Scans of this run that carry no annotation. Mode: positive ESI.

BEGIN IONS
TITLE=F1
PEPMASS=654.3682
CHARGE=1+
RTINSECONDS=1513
637.3600 100
598.2017 23
636.1218 18
595.3482 7
627.0298 6
569.1041 5
551.2358 5
611.0809 5
353.1640 4
593.2309 4
END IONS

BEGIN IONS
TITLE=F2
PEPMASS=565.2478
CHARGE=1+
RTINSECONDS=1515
509.1984 100
335.1444 27
453.1230 13
271.1557 12
279.0490 9
547.3939 7
215.0580 5
241.1440 5
548.3979 4
371.0148 3
END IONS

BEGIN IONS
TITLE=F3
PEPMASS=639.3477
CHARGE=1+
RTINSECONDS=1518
583.3058 100
582.2927 30
354.2176 10
353.1820 7
527.3751 6
394.0722 5
355.2014 4
395.1998 3
END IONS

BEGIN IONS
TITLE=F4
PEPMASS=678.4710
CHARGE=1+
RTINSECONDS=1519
183.9777 100
678.4622 76
582.0507 11
660.4039 9
634.2198 5
450.4365 4
327.1622 3
593.5218 3
507.0968 3
661.5538 3
END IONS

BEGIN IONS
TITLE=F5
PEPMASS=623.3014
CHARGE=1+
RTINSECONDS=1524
341.7489 100
563.3300 95
605.2772 95
246.9362 88
339.2656 83
534.9172 70
327.2451 69
617.7016 69
560.1498 65
615.6094 65
END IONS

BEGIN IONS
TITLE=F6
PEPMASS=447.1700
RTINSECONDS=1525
391.0490 100
430.9804 87
335.0619 46
429.2997 31
279.0766 16
259.0536 12
222.9419 11
289.0947 9
271.1876 8
369.2657 8
END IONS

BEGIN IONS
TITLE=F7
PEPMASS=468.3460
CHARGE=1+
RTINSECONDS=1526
450.3652 100
451.2923 11
425.3513 11
314.3291 7
313.2983 6
312.3368 5
413.2123 4
448.5101 4
407.3717 4
306.1090 3
END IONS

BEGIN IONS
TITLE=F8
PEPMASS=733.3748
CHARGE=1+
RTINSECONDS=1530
183.9952 100
714.9203 15
715.6532 10
673.4216 6
547.3770 5
647.9575 5
587.6680 3
676.5000 3
696.7842 3
689.4126 2
END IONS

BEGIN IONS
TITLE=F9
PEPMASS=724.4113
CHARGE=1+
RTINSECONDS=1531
184.0731 100
146.9816 16
327.1738 14
124.9995 7
646.1015 7
541.4026 7
95.0856 6
295.6988 6
311.2945 6
377.8307 6
END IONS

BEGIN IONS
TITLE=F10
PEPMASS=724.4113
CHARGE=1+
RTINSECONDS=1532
625.7013 100
706.5518 85
705.7822 67
663.6488 50
626.5713 46
577.9116 45
184.0803 42
665.5557 39
599.5856 38
637.5500 35
END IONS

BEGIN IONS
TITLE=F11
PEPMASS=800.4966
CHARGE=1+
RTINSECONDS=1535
741.3860 100
183.9745 49
782.4098 19
593.6827 10
713.4941 9
715.3610 9
740.3613 9
660.0063 8
742.0753 7
757.5802 7
END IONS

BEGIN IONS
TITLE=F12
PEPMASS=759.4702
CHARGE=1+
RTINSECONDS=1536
524.2981 100
630.2036 75
468.1845 34
184.0433 25
219.1083 24
686.4606 18
742.4550 13
217.0724 11
741.3845 6
628.6056 5
END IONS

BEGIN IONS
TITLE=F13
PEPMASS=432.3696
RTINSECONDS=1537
98.9842 100
311.2943 43
313.3006 18
210.9498 11
312.2979 10
208.9530 8
END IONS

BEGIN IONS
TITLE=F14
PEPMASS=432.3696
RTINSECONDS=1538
311.2728 100
320.9231 70
322.9032 49
313.3045 46
312.2756 27
415.3222 21
321.9504 19
318.9457 17
320.0340 12
209.0451 7
END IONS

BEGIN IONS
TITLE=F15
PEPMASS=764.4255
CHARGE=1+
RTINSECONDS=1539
546.2772 100
736.4690 28
328.1487 13
547.2517 9
285.0426 6
737.5227 5
708.4476 3
748.5288 3
666.4926 2
749.4836 2
END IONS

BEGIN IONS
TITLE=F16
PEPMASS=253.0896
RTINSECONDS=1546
235.0871 100
210.9456 79
195.0531 53
192.8989 38
217.1773 26
207.2325 16
197.0526 14
176.9767 13
174.9832 13
169.0865 12
END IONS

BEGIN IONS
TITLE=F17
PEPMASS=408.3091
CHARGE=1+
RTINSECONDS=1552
408.3094 100
348.2357 18
372.0534 17
350.2521 10
349.3188 10
294.2081 9
320.2593 8
305.2531 8
389.3452 7
297.1288 7
END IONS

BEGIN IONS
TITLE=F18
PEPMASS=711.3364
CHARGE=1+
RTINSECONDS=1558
184.0733 100
711.3324 26
219.1744 22
146.9813 18
528.4129 13
527.4011 11
651.3887 9
548.2439 9
180.7931 8
155.1860 8
END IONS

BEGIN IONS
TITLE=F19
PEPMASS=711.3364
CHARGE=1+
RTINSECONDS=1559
651.5107 100
693.3923 95
626.1785 78
652.4573 36
591.0729 22
667.0524 21
467.4713 20
674.7943 20
650.6816 19
694.6249 18
END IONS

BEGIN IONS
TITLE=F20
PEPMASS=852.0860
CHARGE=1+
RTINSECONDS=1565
835.1183 100
793.6720 63
667.5812 26
833.7860 24
834.4738 24
753.9916 22
764.6609 20
792.7031 19
765.5179 13
817.4456 12
END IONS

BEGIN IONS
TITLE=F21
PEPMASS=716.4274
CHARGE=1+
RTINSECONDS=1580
410.1067 100
660.3264 49
548.2184 46
207.0379 42
604.2617 14
508.4306 10
656.2450 9
285.1561 8
510.1666 8
191.0686 7
END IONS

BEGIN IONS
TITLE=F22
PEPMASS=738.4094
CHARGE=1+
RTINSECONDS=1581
738.4091 100
548.2726 24
213.1248 14
184.0732 2
191.1429 2
530.2613 2
532.2802 1
723.3820 1
695.3533 1
549.2758 1
END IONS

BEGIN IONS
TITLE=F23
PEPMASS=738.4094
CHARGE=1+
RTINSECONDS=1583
548.2512 100
530.2615 7
549.2601 7
532.3069 6
681.4159 5
694.3749 5
695.3645 4
213.1591 4
696.3842 4
720.4963 3
END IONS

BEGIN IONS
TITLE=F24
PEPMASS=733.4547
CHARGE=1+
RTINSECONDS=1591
183.9699 100
716.4370 37
715.2490 15
698.5077 14
701.3925 10
604.2375 9
648.4031 9
184.9906 9
673.4341 8
645.5139 5
END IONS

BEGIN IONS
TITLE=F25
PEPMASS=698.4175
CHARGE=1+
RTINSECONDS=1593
642.3621 100
508.2663 34
681.4730 23
452.2579 18
586.2444 10
311.3123 9
680.2424 7
639.4065 5
600.5998 5
613.2809 4
END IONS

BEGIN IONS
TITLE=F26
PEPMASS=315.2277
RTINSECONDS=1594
187.0367 100
297.2166 58
117.0713 41
269.1444 19
241.0952 15
271.1393 14
298.1185 14
255.1613 10
273.1638 10
237.0818 9
END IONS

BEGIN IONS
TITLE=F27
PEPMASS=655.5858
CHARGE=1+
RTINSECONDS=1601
599.3207 100
600.3491 11
638.4147 11
595.2245 8
637.1832 8
612.3578 4
570.1009 4
543.2693 4
598.2155 3
592.6151 3
END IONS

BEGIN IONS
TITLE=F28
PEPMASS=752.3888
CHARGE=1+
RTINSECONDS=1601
722.3409 100
562.2516 54
532.2045 39
184.0731 36
752.3869 30
213.1247 25
191.1428 11
506.1896 11
720.3956 5
563.2549 5
END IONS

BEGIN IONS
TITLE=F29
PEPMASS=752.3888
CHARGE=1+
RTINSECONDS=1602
562.2405 100
722.3398 33
696.3518 26
737.3702 22
653.5732 11
695.2520 10
734.5690 9
183.9757 9
720.4508 9
546.2468 8
END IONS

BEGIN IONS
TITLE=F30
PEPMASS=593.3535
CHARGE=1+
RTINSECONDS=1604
584.8115 100
575.3129 88
576.3110 32
535.2866 15
585.5251 15
533.4235 14
557.4997 13
399.3746 12
540.2590 9
509.0976 9
END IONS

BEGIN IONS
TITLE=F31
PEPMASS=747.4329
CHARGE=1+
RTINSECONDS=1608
184.0460 100
730.5570 25
184.9767 16
563.5664 13
688.3929 11
731.5040 9
729.6816 7
689.4420 6
663.4592 6
548.3883 5
END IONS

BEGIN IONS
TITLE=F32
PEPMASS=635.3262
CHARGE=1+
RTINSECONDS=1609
579.2667 100
523.2361 25
241.1434 16
219.2005 11
271.2296 6
467.2205 4
417.2404 2
END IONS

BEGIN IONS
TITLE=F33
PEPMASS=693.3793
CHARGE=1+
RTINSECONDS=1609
184.0732 100
185.0759 13
315.2260 13
633.3089 5
125.0000 4
437.2108 3
316.2310 3
395.2443 3
505.3557 2
END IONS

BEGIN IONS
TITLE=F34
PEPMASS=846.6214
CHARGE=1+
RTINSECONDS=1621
661.7578 100
828.5610 21
759.5609 20
829.5068 10
790.4453 10
787.3705 9
761.1040 7
767.3937 7
788.1873 7
688.3486 7
END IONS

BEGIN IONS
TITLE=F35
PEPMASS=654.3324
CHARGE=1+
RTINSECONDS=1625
637.5065 100
636.1464 49
311.2279 43
598.3301 40
645.3832 12
610.1501 11
568.9019 10
549.5178 9
626.2996 9
623.8843 8
END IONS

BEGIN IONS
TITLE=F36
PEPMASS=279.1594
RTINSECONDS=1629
261.1996 100
233.2949 43
205.0800 36
149.0203 31
167.0782 27
165.1711 25
236.0470 24
243.1777 20
262.0135 18
141.0769 11
END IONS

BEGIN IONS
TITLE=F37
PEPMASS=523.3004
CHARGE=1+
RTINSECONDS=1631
401.1834 100
325.1458 42
116.9807 10
221.0511 9
309.1343 9
193.0352 8
505.2346 3
297.1318 3
445.2387 3
END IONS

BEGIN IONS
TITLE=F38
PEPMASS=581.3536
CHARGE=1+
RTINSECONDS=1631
525.1794 100
393.0854 55
337.0235 41
184.0730 41
469.1152 22
526.1840 9
185.0764 8
239.0457 6
147.1173 5
312.2964 5
END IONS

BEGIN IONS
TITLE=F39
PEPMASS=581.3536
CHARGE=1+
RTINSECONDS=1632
525.2375 100
563.4111 26
526.2855 12
184.1136 9
564.3518 7
572.4501 6
521.4165 4
469.2954 4
524.2687 4
523.4502 4
END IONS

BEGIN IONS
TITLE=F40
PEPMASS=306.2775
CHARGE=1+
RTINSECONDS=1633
288.2201 100
278.1672 24
277.2539 19
247.0327 17
265.2785 12
278.9465 11
264.0711 11
246.0340 10
219.1941 10
289.2466 9
END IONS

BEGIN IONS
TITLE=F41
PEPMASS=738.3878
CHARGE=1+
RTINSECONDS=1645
738.3884 100
184.0731 49
532.2772 12
548.2504 9
229.0986 4
682.3428 2
213.1254 2
185.0763 1
END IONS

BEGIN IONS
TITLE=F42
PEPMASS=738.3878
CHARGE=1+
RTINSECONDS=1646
548.2330 100
682.3698 55
532.3054 20
681.4039 12
183.9681 12
719.6821 10
695.4932 8
679.5348 6
549.1118 6
547.5817 6
END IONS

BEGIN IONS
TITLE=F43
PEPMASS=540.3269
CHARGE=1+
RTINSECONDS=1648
523.2933 100
522.3153 47
327.2419 27
480.2331 23
507.2480 14
200.9977 12
532.0515 12
482.2924 11
495.7425 11
504.2593 9
END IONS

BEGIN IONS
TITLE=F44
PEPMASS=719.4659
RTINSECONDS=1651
191.1427 100
192.1461 72
184.0730 53
193.1491 16
135.0802 13
136.0835 5
185.0769 4
149.0960 4
163.1487 3
150.0995 3
END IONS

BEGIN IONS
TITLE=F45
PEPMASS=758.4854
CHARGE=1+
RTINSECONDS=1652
183.9955 100
503.1029 30
281.0453 29
740.4401 20
429.1084 19
698.4619 12
699.5055 10
741.4645 10
355.0919 8
700.5181 7
END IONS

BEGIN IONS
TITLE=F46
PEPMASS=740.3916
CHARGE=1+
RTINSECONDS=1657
740.3901 100
184.0730 38
549.2520 9
550.2523 6
229.0986 4
548.2516 3
146.9814 2
681.4861 2
230.1019 1
670.9810 1
END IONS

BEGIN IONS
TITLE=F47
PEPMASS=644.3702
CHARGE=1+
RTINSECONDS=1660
588.2798 100
585.4285 64
532.3982 50
603.8408 44
233.1438 42
565.4695 37
587.4520 29
559.0304 28
627.7126 23
410.3233 23
END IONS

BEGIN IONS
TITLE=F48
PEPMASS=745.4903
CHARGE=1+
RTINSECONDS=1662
745.4945 100
183.9652 95
555.2413 72
727.4907 39
554.5464 39
556.2766 20
644.2592 19
685.4829 18
689.2869 14
604.6273 12
END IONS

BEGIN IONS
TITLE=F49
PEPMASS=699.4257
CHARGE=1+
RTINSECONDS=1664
643.3791 100
640.7473 15
556.7930 11
551.0440 9
453.1306 6
508.2220 6
656.4437 6
680.1778 5
452.2669 5
509.3632 5
END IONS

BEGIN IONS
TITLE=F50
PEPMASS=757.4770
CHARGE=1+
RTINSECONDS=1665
739.3959 100
697.5387 64
698.5702 56
184.0569 56
748.2943 27
701.3683 23
185.0404 19
699.3716 19
671.9818 17
721.3593 13
END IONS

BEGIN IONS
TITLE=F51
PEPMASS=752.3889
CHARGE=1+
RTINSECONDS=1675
752.3876 100
562.2520 42
530.2626 10
709.3672 8
213.1249 4
184.0732 3
695.3169 3
708.3614 3
245.1147 3
546.2580 3
END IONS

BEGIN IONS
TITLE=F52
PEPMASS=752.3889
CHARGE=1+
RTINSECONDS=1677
562.2419 100
530.2489 73
708.3193 44
709.3068 22
546.2268 15
695.3020 10
696.3403 10
694.3334 7
653.4467 5
548.3649 5
END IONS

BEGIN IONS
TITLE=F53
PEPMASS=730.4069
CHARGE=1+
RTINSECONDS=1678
674.4696 100
266.1431 97
712.4030 68
524.2977 56
702.5422 51
496.3502 46
670.2610 26
411.1689 25
511.2236 24
184.0966 23
END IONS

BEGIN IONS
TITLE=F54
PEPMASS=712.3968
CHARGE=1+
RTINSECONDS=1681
684.4396 100
656.4266 32
694.0638 17
653.4695 11
522.3410 9
203.0300 7
508.2849 7
191.1279 5
613.5334 5
600.3495 5
END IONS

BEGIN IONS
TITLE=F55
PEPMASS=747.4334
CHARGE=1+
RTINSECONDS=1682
184.0689 100
185.0334 14
730.6866 10
646.4165 6
729.8739 6
739.4735 5
688.5542 5
731.6376 5
687.7678 5
663.1655 5
END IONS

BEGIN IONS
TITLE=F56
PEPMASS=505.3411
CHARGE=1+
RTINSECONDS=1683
487.3831 100
496.9125 94
488.3973 48
445.1283 30
459.3904 13
447.3446 13
475.2527 12
420.1314 11
400.3651 10
397.9242 9
END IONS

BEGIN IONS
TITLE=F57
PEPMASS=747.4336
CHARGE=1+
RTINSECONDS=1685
183.9834 100
729.5060 11
730.5826 10
185.0481 7
547.4089 6
606.6794 5
687.5352 3
662.4038 3
711.2267 2
508.4460 2
END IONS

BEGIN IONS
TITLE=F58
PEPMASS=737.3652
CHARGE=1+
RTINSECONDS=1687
694.3351 100
680.3749 3
545.2623 3
695.4135 3
722.4059 2
681.3973 2
END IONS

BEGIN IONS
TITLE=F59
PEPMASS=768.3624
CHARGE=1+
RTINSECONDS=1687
768.3598 100
184.0730 29
578.2261 15
546.2349 6
725.3417 5
709.5116 4
711.2911 4
563.5368 3
146.9817 3
670.4697 2
END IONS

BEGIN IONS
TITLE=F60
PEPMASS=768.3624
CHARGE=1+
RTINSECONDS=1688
709.5527 100
546.2357 89
578.3450 44
725.4500 14
562.3896 11
711.7104 10
184.0621 8
712.4503 8
670.6617 8
750.3600 7
END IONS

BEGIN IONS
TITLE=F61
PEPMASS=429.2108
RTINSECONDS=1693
429.2100 100
98.9843 30
208.9530 18
317.0850 7
359.0281 4
318.9223 4
341.0175 3
370.9629 3
371.9583 1
149.0449 1
END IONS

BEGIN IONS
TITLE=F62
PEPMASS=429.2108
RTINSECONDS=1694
318.8589 100
208.9589 11
341.0428 10
317.0349 7
370.9447 5
401.9122 4
411.3202 3
319.8611 2
END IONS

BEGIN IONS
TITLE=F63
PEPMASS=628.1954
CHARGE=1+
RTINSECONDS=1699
569.2849 100
609.6446 44
610.5828 36
341.3431 33
504.3206 25
584.9968 20
383.2231 17
569.8951 17
406.1989 15
543.2140 11
END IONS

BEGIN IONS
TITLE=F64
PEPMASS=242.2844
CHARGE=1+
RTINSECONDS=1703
242.2870 100
224.1270 68
225.1751 53
183.0138 39
182.0454 36
199.9799 14
196.1336 12
206.2424 11
184.0984 11
214.1714 10
END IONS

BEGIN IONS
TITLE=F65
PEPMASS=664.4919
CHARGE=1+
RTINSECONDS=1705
183.9617 100
647.3788 11
646.4697 6
608.4225 5
184.8222 3
535.3175 3
523.4933 3
603.4150 3
END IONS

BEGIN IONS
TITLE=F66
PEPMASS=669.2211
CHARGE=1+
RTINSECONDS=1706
651.4245 100
613.3191 44
660.2194 43
571.4905 36
650.3747 34
625.0924 30
609.3082 26
611.1967 26
625.8005 24
435.3654 20
END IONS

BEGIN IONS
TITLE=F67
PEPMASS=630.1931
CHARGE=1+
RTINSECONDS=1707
525.3591 100
612.5123 72
543.5308 67
611.5379 45
586.2296 39
545.0607 36
208.0745 26
345.2547 25
594.5282 25
476.3365 21
END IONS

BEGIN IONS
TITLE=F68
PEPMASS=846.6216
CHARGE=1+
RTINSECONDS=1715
828.5585 100
661.5568 99
787.6796 32
784.7268 18
810.2092 17
837.3859 17
800.5194 16
818.6233 15
748.5472 14
722.7716 12
END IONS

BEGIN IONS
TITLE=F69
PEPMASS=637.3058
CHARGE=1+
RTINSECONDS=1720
581.2420 100
525.1792 39
393.0859 15
637.3037 15
337.0234 7
469.1172 5
184.0730 4
END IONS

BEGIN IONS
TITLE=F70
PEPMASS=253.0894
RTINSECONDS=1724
235.0860 100
210.9662 61
194.9720 56
193.0131 30
176.9883 15
174.9873 15
217.1824 11
207.0400 9
169.0295 9
151.1716 8
END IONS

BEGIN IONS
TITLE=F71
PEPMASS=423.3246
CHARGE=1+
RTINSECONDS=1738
423.3205 100
405.3005 54
406.1885 29
367.2665 20
414.8219 13
365.1685 10
363.1388 9
382.2920 9
380.1918 5
303.3283 5
END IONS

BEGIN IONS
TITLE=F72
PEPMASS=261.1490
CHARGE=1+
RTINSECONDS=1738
201.0310 100
243.0818 95
169.9753 60
146.0954 47
209.8307 47
254.9292 46
176.9309 43
121.1002 43
123.9746 41
180.9643 36
END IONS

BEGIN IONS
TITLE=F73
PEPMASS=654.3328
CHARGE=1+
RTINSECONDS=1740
595.4312 100
637.6407 60
596.4604 43
636.5587 41
569.1340 38
598.1656 34
550.1294 18
557.2219 17
591.1215 17
609.8916 16
END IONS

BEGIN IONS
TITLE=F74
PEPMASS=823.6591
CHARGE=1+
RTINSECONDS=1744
423.2885 100
764.4890 25
763.4504 13
725.6713 11
779.5167 8
424.1741 8
805.2712 6
806.0909 6
729.5493 6
736.4863 6
END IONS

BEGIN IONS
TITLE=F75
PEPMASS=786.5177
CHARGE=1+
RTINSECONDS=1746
183.9733 100
768.5592 12
727.4530 9
730.4705 8
601.6229 7
769.6141 7
726.6979 6
504.2784 5
568.2981 5
655.0199 4
END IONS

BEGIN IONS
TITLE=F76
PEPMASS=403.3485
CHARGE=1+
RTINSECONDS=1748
385.3105 100
367.3150 63
384.4507 17
357.1914 8
365.2883 7
366.2888 7
343.3199 5
284.3358 5
273.2067 5
259.2414 4
END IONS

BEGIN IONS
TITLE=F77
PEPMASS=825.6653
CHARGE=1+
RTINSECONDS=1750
424.3517 100
807.5138 97
766.5394 80
423.4504 50
425.3191 43
740.7130 42
782.5653 29
767.6415 29
781.3905 26
803.4388 25
END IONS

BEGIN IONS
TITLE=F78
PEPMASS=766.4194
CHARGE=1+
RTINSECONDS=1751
766.4200 100
184.0732 95
668.4740 37
146.9816 11
707.4998 6
133.0860 6
548.2485 4
291.2303 4
327.1740 3
328.1715 3
END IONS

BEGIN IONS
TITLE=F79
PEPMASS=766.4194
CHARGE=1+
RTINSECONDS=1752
668.4890 100
749.5457 68
707.5338 60
548.3208 26
748.5723 18
184.0377 18
625.5476 12
706.5265 9
667.5098 8
482.2910 8
END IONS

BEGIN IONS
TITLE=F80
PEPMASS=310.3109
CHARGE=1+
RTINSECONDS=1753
293.2490 100
275.3312 44
292.1963 16
212.1546 7
177.2178 5
254.2979 5
165.0784 5
235.2376 5
264.2547 4
268.2750 4
END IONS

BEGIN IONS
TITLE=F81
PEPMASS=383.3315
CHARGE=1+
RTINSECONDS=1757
383.3315 100
323.2257 33
341.2362 18
365.3196 5
324.2316 2
95.0856 2
109.1016 1
342.2390 1
247.2430 1
157.1012 1
END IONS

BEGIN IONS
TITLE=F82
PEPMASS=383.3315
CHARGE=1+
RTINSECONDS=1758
323.3075 100
365.4436 43
324.2091 9
229.1462 5
295.0025 5
366.4338 4
327.2465 3
301.9959 3
339.1984 3
225.1926 3
END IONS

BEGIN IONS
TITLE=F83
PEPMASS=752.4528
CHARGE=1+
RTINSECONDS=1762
752.4536 100
314.1113 39
533.2811 36
315.1145 23
532.2785 16
370.1741 13
219.1745 12
152.0067 11
371.1773 11
534.2842 10
END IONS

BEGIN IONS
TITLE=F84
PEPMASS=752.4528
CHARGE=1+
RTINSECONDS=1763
533.2919 100
532.3071 59
314.0517 33
315.0736 24
534.3207 16
370.1976 11
589.3777 10
371.1226 8
588.3812 3
185.0255 3
END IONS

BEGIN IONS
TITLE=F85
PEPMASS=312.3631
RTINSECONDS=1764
312.3626 100
253.8902 2
256.2636 1
END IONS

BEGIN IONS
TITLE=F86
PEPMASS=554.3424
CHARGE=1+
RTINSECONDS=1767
207.0450 100
519.2957 47
221.0308 23
536.4470 17
441.2685 12
311.1086 12
537.4361 10
325.1745 8
129.0972 6
117.0866 5
END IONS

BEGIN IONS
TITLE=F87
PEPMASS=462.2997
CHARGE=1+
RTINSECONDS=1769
178.0275 100
162.0089 91
179.0352 54
137.0010 40
163.0041 25
138.9928 12
120.9821 10
121.9777 3
148.9886 2
179.9958 2
END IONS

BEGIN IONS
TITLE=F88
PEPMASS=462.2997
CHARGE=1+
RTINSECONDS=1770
177.8972 100
462.3050 61
161.9800 34
421.2418 23
136.9120 20
178.9961 17
444.2859 11
445.3798 7
407.3132 5
402.0391 5
END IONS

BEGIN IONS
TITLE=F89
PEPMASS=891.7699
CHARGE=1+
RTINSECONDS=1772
873.4585 100
607.3975 71
855.2821 42
804.5891 39
832.5376 36
706.4203 28
874.7426 24
491.1707 24
831.4279 22
869.3925 20
END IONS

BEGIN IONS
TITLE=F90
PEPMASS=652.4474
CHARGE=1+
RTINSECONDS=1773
369.1823 100
184.9632 20
184.0731 15
198.9788 7
367.1671 4
227.0102 4
212.9949 3
241.0259 3
END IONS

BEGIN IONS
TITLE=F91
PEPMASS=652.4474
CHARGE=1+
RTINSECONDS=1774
369.2368 100
635.0215 43
634.1521 35
639.6354 34
632.1389 32
597.1664 29
592.6392 25
648.1414 19
650.2048 15
641.2076 14
END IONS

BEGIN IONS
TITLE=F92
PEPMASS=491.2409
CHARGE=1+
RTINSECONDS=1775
224.9788 100
491.2397 60
489.2242 39
487.2091 12
223.9780 9
208.9838 5
207.9752 4
263.2374 2
END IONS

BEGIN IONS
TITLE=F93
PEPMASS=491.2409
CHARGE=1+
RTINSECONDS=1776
489.1988 100
488.1665 18
486.2182 8
473.3167 8
487.2007 7
471.2643 4
460.2789 3
END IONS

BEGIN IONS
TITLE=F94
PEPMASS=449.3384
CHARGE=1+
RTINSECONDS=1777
255.1805 100
371.1819 90
431.2969 86
432.3269 25
117.0843 23
407.0450 20
440.3224 20
403.4500 17
393.2613 15
293.1345 13
END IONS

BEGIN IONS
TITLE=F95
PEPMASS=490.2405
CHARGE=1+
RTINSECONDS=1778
487.2111 100
488.2042 70
471.2306 16
472.2903 12
263.2627 8
473.2412 6
485.2732 5
486.3276 4
481.1751 4
431.3532 4
END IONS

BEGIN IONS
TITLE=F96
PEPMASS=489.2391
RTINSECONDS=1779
489.2451 100
487.2229 57
471.3300 10
486.1909 9
470.3405 7
458.1247 6
485.2563 5
472.2937 4
369.2897 4
447.1822 3
END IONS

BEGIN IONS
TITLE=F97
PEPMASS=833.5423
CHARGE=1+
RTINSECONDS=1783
184.0731 100
219.1741 33
185.0768 19
552.3436 10
163.1116 7
770.5051 5
362.1710 4
186.0767 2
791.3395 2
359.8180 2
END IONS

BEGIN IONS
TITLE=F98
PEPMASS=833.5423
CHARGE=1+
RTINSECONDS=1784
704.3452 100
760.3604 33
183.9358 23
815.4679 22
770.6266 19
552.2713 17
648.4744 15
742.3118 13
816.5284 11
686.4039 11
END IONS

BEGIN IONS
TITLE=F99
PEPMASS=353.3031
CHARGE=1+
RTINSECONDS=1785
335.3345 100
275.0130 52
245.1442 42
351.1184 42
241.0887 39
205.1721 36
235.0121 35
283.3537 33
258.2445 32
311.0322 31
END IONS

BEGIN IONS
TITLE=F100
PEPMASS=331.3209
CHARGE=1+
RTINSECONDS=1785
108.0446 100
98.9843 63
203.1065 34
123.1161 11
203.9524 10
153.8368 10
94.8917 9
92.0154 9
175.0577 9
109.0982 9
END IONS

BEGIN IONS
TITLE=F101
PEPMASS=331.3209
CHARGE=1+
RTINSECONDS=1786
314.8863 100
313.2973 95
303.3600 61
161.0913 43
246.1947 25
235.1857 25
199.0340 23
287.1185 22
275.0643 21
185.1208 20
END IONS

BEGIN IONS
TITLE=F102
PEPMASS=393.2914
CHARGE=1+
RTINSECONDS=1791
149.0234 100
150.0267 99
151.0279 40
217.0179 12
155.0114 4
393.2938 4
168.0369 4
350.1767 3
109.1018 3
95.0852 3
END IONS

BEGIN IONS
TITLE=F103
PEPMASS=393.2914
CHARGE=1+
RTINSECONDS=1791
281.1199 100
148.9565 80
280.1937 79
149.9519 54
150.9752 40
375.2570 23
263.1642 20
262.0513 16
279.1978 16
261.0536 14
END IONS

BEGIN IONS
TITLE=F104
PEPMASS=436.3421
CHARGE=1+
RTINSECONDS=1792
124.9998 100
98.9842 97
184.0732 95
149.0234 23
418.1654 14
350.2029 11
349.2008 9
210.9507 7
246.0340 6
114.1046 5
END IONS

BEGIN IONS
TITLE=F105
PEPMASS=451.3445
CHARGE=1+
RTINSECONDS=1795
451.3400 100
433.2914 47
333.1679 23
395.1981 16
244.9521 8
119.1163 8
392.3035 7
331.1758 6
434.2210 6
423.1938 5
END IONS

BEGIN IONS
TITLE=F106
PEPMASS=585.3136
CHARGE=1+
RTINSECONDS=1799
567.4830 100
461.3158 58
566.4996 39
300.8341 27
525.4014 25
568.3854 25
371.3078 17
523.4122 15
194.9385 14
541.1386 13
END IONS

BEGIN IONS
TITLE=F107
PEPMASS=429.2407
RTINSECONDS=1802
98.9843 100
208.9528 49
359.0279 10
318.9218 9
370.9625 8
341.0178 6
371.9568 5
361.9623 3
149.0444 2
END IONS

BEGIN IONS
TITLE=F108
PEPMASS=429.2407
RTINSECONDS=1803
318.9390 100
340.9857 20
208.8855 11
411.2561 11
319.9921 5
309.2784 4
402.0605 3
371.0976 3
412.2220 3
END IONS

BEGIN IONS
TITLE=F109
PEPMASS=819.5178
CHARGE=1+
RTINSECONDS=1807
184.0732 100
206.9774 18
185.0780 12
721.5139 10
146.9827 8
415.1449 6
95.9670 6
296.0040 6
108.0936 5
784.3923 5
END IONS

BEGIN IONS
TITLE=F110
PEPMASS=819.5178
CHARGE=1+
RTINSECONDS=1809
760.5441 100
801.5878 49
535.0212 38
734.2184 26
513.2764 19
783.4630 17
695.7921 17
721.6674 15
814.3877 14
673.8125 13
END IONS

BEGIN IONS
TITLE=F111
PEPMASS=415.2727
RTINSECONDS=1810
415.2726 100
302.1447 44
303.1471 19
301.1412 19
189.0158 10
190.0192 5
171.0053 4
172.0088 3
191.0206 2
END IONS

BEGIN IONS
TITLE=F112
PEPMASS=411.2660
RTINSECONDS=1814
355.1871 100
351.1861 16
369.1959 6
217.0945 4
231.1099 3
393.2181 2
353.2653 2
END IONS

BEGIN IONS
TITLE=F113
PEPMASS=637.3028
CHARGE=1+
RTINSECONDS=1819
581.2422 100
525.1795 40
637.3020 15
393.0860 14
337.0230 6
469.1166 5
184.0731 4
END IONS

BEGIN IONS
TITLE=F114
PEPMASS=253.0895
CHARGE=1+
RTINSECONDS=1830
235.1736 100
210.8764 76
195.0611 56
192.9987 38
207.1480 17
217.2314 16
175.0807 14
168.9956 8
99.1079 7
177.0464 6
END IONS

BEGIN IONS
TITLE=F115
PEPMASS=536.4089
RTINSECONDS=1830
536.4072 100
299.0615 17
281.0509 16
104.1071 15
415.0366 11
149.0448 9
240.0994 6
184.0732 4
181.0259 3
359.0280 3
END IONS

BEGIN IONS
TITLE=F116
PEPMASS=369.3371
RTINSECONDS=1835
327.0351 100
351.1270 73
267.2307 65
85.0585 61
285.2934 27
281.0016 20
339.2360 17
352.1295 16
215.1155 13
259.2676 13
END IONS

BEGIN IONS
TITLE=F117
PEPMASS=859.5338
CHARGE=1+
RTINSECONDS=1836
859.5409 100
183.9690 27
841.5156 26
842.6449 19
674.8361 13
772.5432 11
816.3224 10
851.0052 10
823.5142 9
799.5741 8
END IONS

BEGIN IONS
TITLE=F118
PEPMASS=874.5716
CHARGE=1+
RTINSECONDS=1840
874.5747 100
689.5692 60
787.4657 56
754.5665 31
590.1940 30
789.4874 26
856.6052 17
816.5873 15
702.1819 14
815.9155 13
END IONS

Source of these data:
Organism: Homo sapiens
Mass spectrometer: LTQ Orbitrap Velos
Preparation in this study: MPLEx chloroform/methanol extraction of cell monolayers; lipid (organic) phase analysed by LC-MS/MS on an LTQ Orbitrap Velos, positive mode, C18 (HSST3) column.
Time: 0 h
Method: lipidomics LC-MS/MS, positive mode, C18 column, LTQ Orbitrap Velos
Treatment: mock infection
Extract: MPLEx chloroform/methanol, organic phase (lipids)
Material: cultured lung cells, lipid extract
Strain: Calu-3
Dataset: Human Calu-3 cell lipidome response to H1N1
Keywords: omics, lipidomics, H7N9
